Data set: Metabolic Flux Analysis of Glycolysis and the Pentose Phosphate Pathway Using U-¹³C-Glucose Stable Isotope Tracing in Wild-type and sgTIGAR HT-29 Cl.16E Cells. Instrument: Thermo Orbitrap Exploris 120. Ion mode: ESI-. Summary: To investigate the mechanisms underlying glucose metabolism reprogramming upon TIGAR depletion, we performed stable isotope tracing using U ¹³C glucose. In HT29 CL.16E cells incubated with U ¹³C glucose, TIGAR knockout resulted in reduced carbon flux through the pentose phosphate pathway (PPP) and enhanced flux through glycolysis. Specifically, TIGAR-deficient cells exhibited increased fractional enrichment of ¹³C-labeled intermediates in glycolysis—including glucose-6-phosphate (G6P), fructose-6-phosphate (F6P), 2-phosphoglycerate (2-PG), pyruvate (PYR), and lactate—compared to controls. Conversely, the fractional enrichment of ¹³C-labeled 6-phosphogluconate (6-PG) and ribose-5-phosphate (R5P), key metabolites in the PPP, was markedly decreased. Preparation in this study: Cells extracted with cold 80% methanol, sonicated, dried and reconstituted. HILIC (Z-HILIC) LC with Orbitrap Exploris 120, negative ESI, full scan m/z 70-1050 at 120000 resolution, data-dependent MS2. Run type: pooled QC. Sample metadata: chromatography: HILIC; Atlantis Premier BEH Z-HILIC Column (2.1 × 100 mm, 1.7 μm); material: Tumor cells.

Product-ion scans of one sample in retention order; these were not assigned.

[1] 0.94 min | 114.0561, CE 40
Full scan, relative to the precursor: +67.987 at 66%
Major	114.0561
Moderate	62.8292	68.9076	70.1968	77.5073	85.5794	107.5295

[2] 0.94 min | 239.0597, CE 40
Major	202.0788	203.0870	223.0288
Moderate	74.9909	91.0224	116.9289	201.0713

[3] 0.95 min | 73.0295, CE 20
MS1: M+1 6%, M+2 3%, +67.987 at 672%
Major	62.0272

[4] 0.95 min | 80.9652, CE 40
Major	80.9652
Minor	76.0118

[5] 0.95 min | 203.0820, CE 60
Major	59.0138	201.0723
Moderate	190.9750

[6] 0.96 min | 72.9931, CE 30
Major	72.9934
Moderate	66.3381

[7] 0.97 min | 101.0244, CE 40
Major	59.0141	73.9808

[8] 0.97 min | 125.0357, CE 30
Major	92.0050	125.0353

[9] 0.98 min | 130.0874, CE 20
Major	130.0875
Moderate	61.9886

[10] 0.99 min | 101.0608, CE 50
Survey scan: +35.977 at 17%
Major	101.0609
Moderate	59.0138

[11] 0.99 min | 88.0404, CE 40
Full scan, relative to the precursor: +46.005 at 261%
Major	88.0404
Moderate	68.4773

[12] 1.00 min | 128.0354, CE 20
Major	128.0354
Moderate	85.2552
Minor	105.7791	125.2336
